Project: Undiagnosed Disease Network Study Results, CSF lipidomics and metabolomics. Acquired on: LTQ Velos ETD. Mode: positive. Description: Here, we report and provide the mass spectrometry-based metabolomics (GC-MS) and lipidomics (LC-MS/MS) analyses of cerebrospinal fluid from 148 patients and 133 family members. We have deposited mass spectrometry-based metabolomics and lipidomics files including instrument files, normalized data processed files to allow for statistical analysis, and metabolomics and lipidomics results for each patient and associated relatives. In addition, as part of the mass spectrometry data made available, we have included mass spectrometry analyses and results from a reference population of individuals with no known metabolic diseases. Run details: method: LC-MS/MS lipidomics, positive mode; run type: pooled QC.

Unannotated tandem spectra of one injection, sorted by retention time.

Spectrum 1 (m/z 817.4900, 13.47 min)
x=282.9635 y=100
x=535.4775 y=30
x=557.4347 y=26
x=575.4700 y=5
x=799.4649 y=3

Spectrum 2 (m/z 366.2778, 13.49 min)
x=96.0591 y=6
x=121.0418 y=100
x=168.0790 y=5
x=202.1691 y=7
x=236.2508 y=5
x=320.2979 y=9
x=342.8524 y=6
x=348.2200 y=15

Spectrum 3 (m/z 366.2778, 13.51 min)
x=89.0800 y=5
x=121.0326 y=100
x=211.2343 y=30
x=306.3243 y=6
x=308.2777 y=5
x=309.2943 y=3
x=330.1933 y=4
x=348.2089 y=20
x=349.2716 y=10

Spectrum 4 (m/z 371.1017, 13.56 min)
x=149.0455 y=4
x=267.0000 y=42
x=268.9783 y=4
x=281.0523 y=8
x=285.0108 y=100
x=299.0629 y=6
x=355.0710 y=79

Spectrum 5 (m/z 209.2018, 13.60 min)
x=111.1301 y=4
x=135.1521 y=5
x=139.1788 y=23
x=149.1087 y=31
x=151.0968 y=14
x=152.1467 y=36
x=163.1217 y=4
x=166.1246 y=9
x=167.1482 y=38
x=168.0748 y=4
x=177.2287 y=4
x=191.1462 y=100

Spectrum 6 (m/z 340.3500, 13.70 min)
x=111.1419 y=3
x=227.2608 y=3
x=284.3130 y=4
x=303.3413 y=4
x=304.3747 y=44
x=323.3785 y=100

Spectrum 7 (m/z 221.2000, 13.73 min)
x=81.0618 y=6
x=109.0612 y=16
x=111.1066 y=6
x=123.1667 y=11
x=125.0991 y=7
x=133.1202 y=8
x=136.1650 y=9
x=137.0604 y=12
x=151.1710 y=20
x=161.1831 y=16
x=163.0492 y=12
x=164.0521 y=5
x=175.1459 y=19
x=179.2327 y=18
x=193.0786 y=22
x=203.1346 y=100
x=203.9130 y=7

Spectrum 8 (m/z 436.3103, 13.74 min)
x=98.9755 y=4
x=376.2897 y=100
x=394.3003 y=24
x=436.3112 y=98

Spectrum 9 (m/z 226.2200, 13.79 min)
x=86.1145 y=17
x=123.1187 y=4
x=135.0623 y=1
x=141.1297 y=9
x=150.1663 y=9
x=151.9601 y=1
x=166.2143 y=18
x=167.2005 y=30
x=169.1611 y=1
x=191.2217 y=11
x=198.0438 y=2
x=208.2399 y=11
x=209.2303 y=32
x=226.2197 y=100

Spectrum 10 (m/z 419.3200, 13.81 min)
x=127.1062 y=56
x=141.1573 y=4
x=148.9887 y=19
x=261.1862 y=8
x=275.1230 y=100
x=289.1628 y=5
x=293.1522 y=20
x=359.1064 y=3
x=401.1220 y=10
x=402.2159 y=3

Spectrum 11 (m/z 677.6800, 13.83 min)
x=197.0921 y=6
x=339.4086 y=28
x=513.5084 y=6
x=519.2492 y=7
x=545.4741 y=8
x=547.1970 y=10
x=557.2986 y=8
x=563.5779 y=6
x=577.3403 y=5
x=578.5800 y=7
x=589.3698 y=10
x=592.4429 y=11
x=593.2333 y=26
x=595.8326 y=7
x=602.4752 y=5
x=603.3231 y=9
x=616.8021 y=18
x=617.4716 y=20
x=618.5131 y=14
x=619.3748 y=24
x=620.7032 y=8
x=628.3263 y=7
x=633.6663 y=5
x=634.3036 y=7
x=641.5824 y=11
x=659.4969 y=47
x=660.4241 y=9
x=661.4479 y=100

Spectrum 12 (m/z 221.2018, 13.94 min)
x=163.1989 y=22
x=165.1211 y=9
x=175.1776 y=24
x=177.2108 y=12
x=179.1688 y=18
x=193.1751 y=12
x=203.1339 y=100
x=204.0714 y=12

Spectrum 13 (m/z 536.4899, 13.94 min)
x=133.0863 y=94
x=151.0970 y=11
x=177.1126 y=20
x=195.1232 y=12
x=239.1497 y=100
x=379.3068 y=5

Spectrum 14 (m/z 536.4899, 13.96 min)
x=133.0540 y=5
x=239.1328 y=36
x=273.2155 y=4
x=379.3019 y=100
x=519.4102 y=41

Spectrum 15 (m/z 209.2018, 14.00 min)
x=113.0740 y=6
x=121.1195 y=4
x=125.1046 y=4
x=133.0872 y=3
x=135.1425 y=8
x=139.0744 y=25
x=149.0820 y=38
x=151.0666 y=16
x=152.1975 y=21
x=166.9550 y=39
x=167.8785 y=5
x=181.1242 y=8
x=182.2029 y=45
x=191.0951 y=100

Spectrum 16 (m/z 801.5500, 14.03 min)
x=203.0956 y=5
x=219.1384 y=100
x=560.1231 y=4
x=728.3177 y=10
x=783.6825 y=17
x=784.5117 y=44

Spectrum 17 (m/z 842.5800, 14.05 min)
x=455.2689 y=8
x=506.9124 y=12
x=508.4249 y=11
x=524.3173 y=8
x=581.0809 y=7
x=584.4833 y=12
x=624.3055 y=14
x=666.4668 y=10
x=671.5737 y=11
x=699.4644 y=9
x=712.3362 y=13
x=741.3409 y=11
x=752.6334 y=9
x=754.9761 y=12
x=757.3664 y=33
x=758.2086 y=9
x=760.3605 y=9
x=767.7672 y=9
x=779.3318 y=13
x=782.6750 y=11
x=784.4922 y=100
x=786.4834 y=15
x=787.6465 y=9
x=806.4852 y=18
x=816.5027 y=18
x=823.4052 y=23
x=824.5444 y=30
x=825.2151 y=14

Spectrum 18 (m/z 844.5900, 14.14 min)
x=189.1955 y=6
x=468.2759 y=10
x=492.3205 y=8
x=511.4874 y=7
x=543.8504 y=12
x=566.0073 y=14
x=581.9877 y=12
x=611.0732 y=7
x=626.5005 y=40
x=643.7779 y=11
x=644.4821 y=17
x=666.3594 y=12
x=672.0844 y=8
x=714.5643 y=16
x=723.7123 y=15
x=755.4231 y=6
x=760.3152 y=17
x=762.0247 y=19
x=768.8113 y=9
x=770.5923 y=12
x=781.3924 y=8
x=784.3147 y=21
x=786.2806 y=7
x=787.4164 y=17
x=788.5122 y=100
x=795.1255 y=8
x=825.9500 y=6
x=827.1402 y=15

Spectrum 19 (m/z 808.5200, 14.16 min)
x=152.0074 y=9
x=153.0112 y=1
x=219.1753 y=5
x=220.1786 y=3
x=241.1573 y=5
x=242.1607 y=3
x=243.1637 y=1
x=370.1754 y=18
x=371.1785 y=17
x=372.1811 y=5
x=588.3442 y=4
x=589.3463 y=14
x=590.3492 y=9
x=808.5170 y=100

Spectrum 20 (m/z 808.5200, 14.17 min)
x=241.1762 y=5
x=370.2539 y=32
x=371.2214 y=30
x=372.2183 y=8
x=588.4727 y=38
x=589.4550 y=100
x=590.4332 y=45

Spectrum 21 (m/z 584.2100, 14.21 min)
x=237.1121 y=18
x=238.0825 y=8
x=239.0589 y=11
x=373.0876 y=5
x=534.1183 y=21
x=535.1187 y=100

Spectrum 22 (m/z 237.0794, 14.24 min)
x=104.0569 y=41
x=105.1083 y=6
x=125.1407 y=6
x=135.1436 y=9
x=138.0724 y=14
x=152.1677 y=10
x=163.2128 y=5
x=172.2064 y=6
x=177.1608 y=24
x=179.2094 y=26
x=191.1909 y=16
x=201.2018 y=7
x=218.2593 y=6
x=219.1366 y=100
x=220.0696 y=16

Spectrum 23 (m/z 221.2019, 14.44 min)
x=111.0830 y=1
x=162.1574 y=1
x=163.1268 y=2
x=165.0896 y=1
x=175.1846 y=3
x=177.2062 y=1
x=179.1575 y=2
x=193.1145 y=1
x=203.1688 y=11
x=204.2112 y=1
x=221.2056 y=100

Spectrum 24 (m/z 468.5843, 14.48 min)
x=106.8987 y=8
x=135.0777 y=17
x=162.1153 y=8
x=177.9237 y=8
x=249.9825 y=7
x=267.1157 y=7
x=324.6872 y=8
x=329.1738 y=100
x=442.8476 y=7
x=443.9284 y=8

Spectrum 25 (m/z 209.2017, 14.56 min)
x=149.1242 y=53
x=151.1320 y=14
x=153.1790 y=8
x=163.1921 y=8
x=167.1171 y=38
x=168.1586 y=5
x=173.2134 y=5
x=181.1312 y=7
x=191.1075 y=100
x=192.2119 y=19

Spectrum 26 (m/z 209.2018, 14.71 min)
x=121.1325 y=6
x=124.0767 y=7
x=125.0472 y=4
x=135.0072 y=10
x=149.0371 y=35
x=151.1580 y=19
x=153.1921 y=8
x=163.1540 y=10
x=167.0840 y=38
x=167.9982 y=3
x=173.2143 y=6
x=181.1240 y=7
x=191.0988 y=100
x=206.2653 y=4

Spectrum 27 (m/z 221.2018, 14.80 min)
x=125.0750 y=7
x=133.1271 y=14
x=137.1568 y=5
x=161.1933 y=18
x=163.1990 y=19
x=165.1685 y=5
x=175.1827 y=14
x=179.9861 y=5
x=193.1646 y=18
x=203.1239 y=100
x=204.2135 y=9

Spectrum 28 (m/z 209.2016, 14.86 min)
x=111.1462 y=2
x=113.1477 y=3
x=123.0314 y=2
x=138.1806 y=2
x=139.1631 y=9
x=149.0962 y=23
x=151.1574 y=3
x=152.1739 y=12
x=153.1695 y=3
x=163.0868 y=4
x=166.1483 y=2
x=167.0556 y=14
x=168.0464 y=1
x=177.2253 y=2
x=181.1306 y=3
x=190.0522 y=1
x=191.1062 y=33
x=192.1410 y=8
x=206.1860 y=2
x=209.2003 y=100

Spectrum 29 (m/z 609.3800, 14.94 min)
x=309.3286 y=4
x=363.1651 y=4
x=381.2198 y=7
x=393.1778 y=4
x=407.2823 y=5
x=409.2362 y=6
x=419.2917 y=26
x=420.9102 y=4
x=435.3447 y=5
x=451.2042 y=5
x=475.3236 y=27
x=477.3154 y=5
x=491.2364 y=4
x=495.3657 y=6
x=523.5584 y=10
x=524.4429 y=5
x=535.2427 y=11
x=548.2034 y=6
x=549.2143 y=43
x=550.5787 y=9
x=551.2780 y=36
x=553.4869 y=14
x=565.1424 y=8
x=573.1313 y=5
x=590.7687 y=12
x=591.4081 y=47
x=592.4326 y=19
x=609.3774 y=100

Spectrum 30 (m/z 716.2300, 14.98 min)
x=149.0453 y=7
x=221.0856 y=4
x=223.0643 y=11
x=225.0437 y=5
x=237.0801 y=51
x=266.9999 y=6
x=281.0522 y=15
x=285.0106 y=13
x=297.0820 y=3
x=299.0625 y=12
x=341.0187 y=34
x=355.0709 y=100
x=359.0297 y=28
x=371.1021 y=13
x=429.0901 y=27

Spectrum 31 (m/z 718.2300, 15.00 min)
x=149.0460 y=7
x=223.0646 y=12
x=225.0471 y=8
x=237.0803 y=74
x=238.0791 y=19
x=239.0760 y=26
x=281.0521 y=17
x=283.0486 y=7
x=285.0107 y=15
x=287.0074 y=6
x=299.0591 y=17
x=300.0640 y=7
x=301.0594 y=12
x=341.0178 y=30
x=342.0193 y=13
x=343.0167 y=27
x=355.0707 y=100
x=356.0713 y=48
x=357.0688 y=95
x=359.0298 y=28
x=360.0308 y=14
x=361.0274 y=25
x=371.1021 y=16
x=372.1050 y=11
x=373.1019 y=12
x=429.0902 y=17
x=430.0902 y=16
x=431.0878 y=44

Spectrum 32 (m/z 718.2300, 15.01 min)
x=297.0640 y=4
x=299.1002 y=3
x=355.0999 y=5
x=356.0650 y=3
x=357.0490 y=6
x=371.1006 y=9
x=372.1407 y=5
x=373.0952 y=9
x=429.1183 y=14
x=430.1122 y=10
x=431.0965 y=28
x=445.1371 y=9
x=446.1980 y=8
x=447.1525 y=21
x=521.1758 y=4
x=653.1025 y=10
x=667.3141 y=4
x=669.0635 y=100
x=682.3071 y=3
x=683.2315 y=36

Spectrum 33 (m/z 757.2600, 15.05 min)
x=281.1254 y=14
x=311.1904 y=22
x=437.3101 y=17
x=439.3235 y=14
x=512.3791 y=16
x=525.4957 y=14
x=569.3990 y=22
x=590.9548 y=13
x=607.1170 y=15
x=627.5434 y=27
x=659.3679 y=14
x=669.4027 y=14
x=672.1450 y=35
x=673.2469 y=24
x=683.3464 y=21
x=694.5430 y=14
x=696.3076 y=25
x=697.4113 y=49
x=698.5697 y=14
x=699.4065 y=39
x=709.3239 y=14
x=713.3842 y=21
x=718.9023 y=28
x=721.3625 y=26
x=725.6458 y=25
x=727.3757 y=15
x=738.6735 y=45
x=739.5066 y=100

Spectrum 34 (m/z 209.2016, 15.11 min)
x=113.0661 y=7
x=139.1688 y=22
x=149.0209 y=46
x=151.1347 y=9
x=152.1085 y=37
x=153.0695 y=14
x=163.0759 y=10
x=165.1705 y=3
x=167.1720 y=46
x=181.2138 y=5
x=191.1217 y=100
x=192.2161 y=30

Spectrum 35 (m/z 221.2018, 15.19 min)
x=113.0855 y=6
x=121.1191 y=8
x=149.0855 y=8
x=150.0974 y=4
x=151.1865 y=5
x=161.0911 y=21
x=162.0839 y=6
x=163.1746 y=17
x=165.1177 y=12
x=175.1651 y=23
x=179.0871 y=15
x=193.0835 y=17
x=203.1121 y=100
x=204.1811 y=12

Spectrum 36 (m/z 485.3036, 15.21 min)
x=195.1590 y=14
x=238.9976 y=16
x=293.2500 y=13
x=297.1687 y=22
x=311.3247 y=15
x=313.1637 y=15
x=339.1371 y=19
x=341.1656 y=15
x=353.1853 y=48
x=354.1706 y=12
x=355.1735 y=15
x=359.1512 y=33
x=367.1960 y=12
x=381.2166 y=14
x=397.2400 y=35
x=402.9643 y=13
x=409.3394 y=17
x=411.2321 y=26
x=424.5224 y=23
x=425.1986 y=67
x=426.1834 y=19
x=427.1794 y=52
x=442.2565 y=14
x=449.1309 y=13
x=466.7142 y=46
x=467.3324 y=100
x=468.3575 y=25
x=476.5583 y=21

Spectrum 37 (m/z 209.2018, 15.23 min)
x=100.1172 y=14
x=113.0376 y=8
x=124.1477 y=10
x=125.1628 y=4
x=135.1256 y=4
x=139.1627 y=23
x=149.0211 y=41
x=151.1547 y=9
x=152.1060 y=22
x=153.1532 y=20
x=167.1542 y=30
x=173.1991 y=4
x=182.2086 y=49
x=191.1039 y=100
x=192.1654 y=18

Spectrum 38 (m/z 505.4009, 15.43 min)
x=133.1107 y=6
x=175.1530 y=5
x=297.2592 y=7
x=298.9149 y=7
x=315.2090 y=6
x=337.1413 y=6
x=367.0880 y=6
x=373.1317 y=10
x=408.0600 y=5
x=411.3128 y=8
x=421.2073 y=7
x=429.4302 y=6
x=431.3025 y=7
x=443.2216 y=5
x=445.2079 y=14
x=447.4807 y=13
x=448.4419 y=6
x=449.3598 y=5
x=459.3308 y=6
x=461.0754 y=14
x=462.2575 y=6
x=487.2995 y=57
x=488.3155 y=18
x=488.9651 y=8
x=493.4492 y=9
x=496.8073 y=19
x=497.4854 y=8
x=505.3940 y=100

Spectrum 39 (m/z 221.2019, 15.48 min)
x=110.9682 y=5
x=113.0546 y=6
x=135.1656 y=6
x=139.0091 y=5
x=151.1912 y=5
x=163.1294 y=7
x=164.1812 y=5
x=165.1392 y=8
x=175.2144 y=25
x=177.2251 y=10
x=179.1128 y=22
x=193.2159 y=20
x=203.1468 y=100

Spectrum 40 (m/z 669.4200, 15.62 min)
x=283.3300 y=52
x=284.2464 y=15
x=307.1705 y=16
x=311.2960 y=15
x=341.1879 y=35
x=353.2332 y=13
x=382.9557 y=14
x=425.3718 y=23
x=439.3043 y=16
x=469.2758 y=15
x=483.3544 y=16
x=529.1146 y=13
x=538.5396 y=68
x=539.4622 y=100
x=584.3376 y=23
x=587.2383 y=13
x=593.1953 y=14
x=606.5758 y=18
x=609.2302 y=64
x=611.4088 y=100
x=613.3887 y=16
x=620.5283 y=12
x=625.3811 y=28
x=639.2103 y=17
x=642.5859 y=18
x=644.2874 y=25
x=651.3756 y=91
x=652.1748 y=16

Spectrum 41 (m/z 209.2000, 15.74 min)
x=100.1134 y=11
x=109.1088 y=4
x=111.0585 y=6
x=121.1502 y=3
x=123.1151 y=3
x=124.1493 y=12
x=135.1298 y=3
x=137.0660 y=3
x=139.1691 y=29
x=149.0304 y=47
x=151.0575 y=10
x=167.1866 y=41
x=177.1430 y=4
x=181.2006 y=7
x=182.2263 y=42
x=189.9951 y=4
x=191.0601 y=100
x=192.2149 y=30

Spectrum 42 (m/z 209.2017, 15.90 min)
x=109.1506 y=3
x=110.1413 y=4
x=113.1008 y=5
x=123.1208 y=5
x=124.0869 y=16
x=135.0429 y=6
x=139.0808 y=30
x=147.1651 y=6
x=149.0903 y=61
x=151.0592 y=13
x=152.1587 y=34
x=153.1358 y=7
x=163.2072 y=15
x=165.1887 y=8
x=166.1510 y=4
x=167.1736 y=46
x=177.2082 y=6
x=190.0277 y=4
x=191.1093 y=100
x=192.2408 y=28

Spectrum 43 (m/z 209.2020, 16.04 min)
x=121.1544 y=4
x=124.1362 y=6
x=133.0482 y=4
x=135.1169 y=6
x=139.1192 y=22
x=149.0539 y=25
x=151.1165 y=11
x=153.1760 y=14
x=163.1982 y=8
x=167.1004 y=29
x=181.1613 y=4
x=182.2000 y=45
x=191.1086 y=100
x=192.1871 y=18

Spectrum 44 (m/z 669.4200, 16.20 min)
x=96.9269 y=5
x=123.9388 y=5
x=192.9436 y=6
x=223.1698 y=5
x=229.2926 y=6
x=311.3131 y=5
x=387.0934 y=7
x=479.0661 y=6
x=499.2422 y=61
x=500.2431 y=16
x=555.3038 y=100
x=556.3078 y=42
x=587.9197 y=6
x=611.3688 y=56
x=612.3723 y=24

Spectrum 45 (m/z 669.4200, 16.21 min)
x=295.1741 y=3
x=425.2245 y=6
x=543.5349 y=3
x=571.5643 y=4
x=581.3074 y=3
x=609.2023 y=8
x=610.3781 y=4
x=611.5280 y=100
x=613.4813 y=7
x=625.3064 y=5
x=633.3738 y=4
x=650.8768 y=3
x=651.6572 y=9

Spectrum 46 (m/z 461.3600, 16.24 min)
x=85.0802 y=32
x=99.1125 y=38
x=113.1101 y=7
x=141.0720 y=79
x=149.0659 y=6
x=155.1492 y=54
x=289.0861 y=100
x=302.3210 y=10
x=303.1822 y=64
x=307.1782 y=32
x=321.1437 y=19

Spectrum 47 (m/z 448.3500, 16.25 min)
x=86.0991 y=4
x=99.0970 y=15
x=141.0948 y=51
x=142.1348 y=22
x=149.0225 y=5
x=289.1232 y=39
x=290.1693 y=59
x=307.2255 y=9
x=308.1865 y=16
x=344.1049 y=3
x=431.4683 y=20
x=432.1244 y=100

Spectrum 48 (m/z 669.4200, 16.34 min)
x=265.2887 y=4
x=289.0670 y=7
x=293.2113 y=6
x=367.2265 y=7
x=375.1885 y=6
x=395.4499 y=6
x=449.1886 y=6
x=481.2845 y=4
x=483.2074 y=7
x=499.5158 y=5
x=511.4171 y=6
x=518.9296 y=6
x=521.2841 y=8
x=525.3202 y=7
x=537.2535 y=4
x=545.3278 y=7
x=555.3364 y=4
x=580.7002 y=7
x=584.7623 y=4
x=606.1155 y=4
x=609.3738 y=17
x=611.4537 y=100
x=613.3044 y=10
x=623.5768 y=5
x=624.6241 y=6
x=650.7708 y=9
x=651.5162 y=18
x=653.8383 y=20

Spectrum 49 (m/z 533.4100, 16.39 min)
x=97.1270 y=3
x=111.0869 y=11
x=112.1460 y=3
x=125.0676 y=6
x=167.1382 y=6
x=185.2245 y=5
x=273.1909 y=19
x=274.1757 y=25
x=275.1960 y=39
x=291.1554 y=13
x=292.1957 y=15
x=293.1676 y=24
x=345.2163 y=26
x=346.2129 y=61
x=347.2121 y=100
x=513.6002 y=6
x=514.5330 y=37
x=515.4183 y=79

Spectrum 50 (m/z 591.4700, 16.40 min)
x=221.2773 y=4
x=255.2895 y=5
x=265.2058 y=3
x=269.0513 y=4
x=347.2377 y=3
x=385.2628 y=7
x=386.3300 y=4
x=440.9626 y=6
x=461.3346 y=8
x=471.2772 y=4
x=473.1570 y=4
x=501.8601 y=3
x=503.2747 y=9
x=517.3102 y=5
x=529.6360 y=5
x=531.3470 y=15
x=532.5494 y=11
x=533.5388 y=23
x=547.1830 y=7
x=547.9065 y=4
x=572.6670 y=12
x=573.5242 y=100
x=574.4643 y=69

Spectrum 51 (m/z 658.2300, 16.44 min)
x=163.0612 y=7
x=237.0803 y=100
x=238.0809 y=31
x=239.0769 y=44
x=311.0991 y=5
x=313.0967 y=4
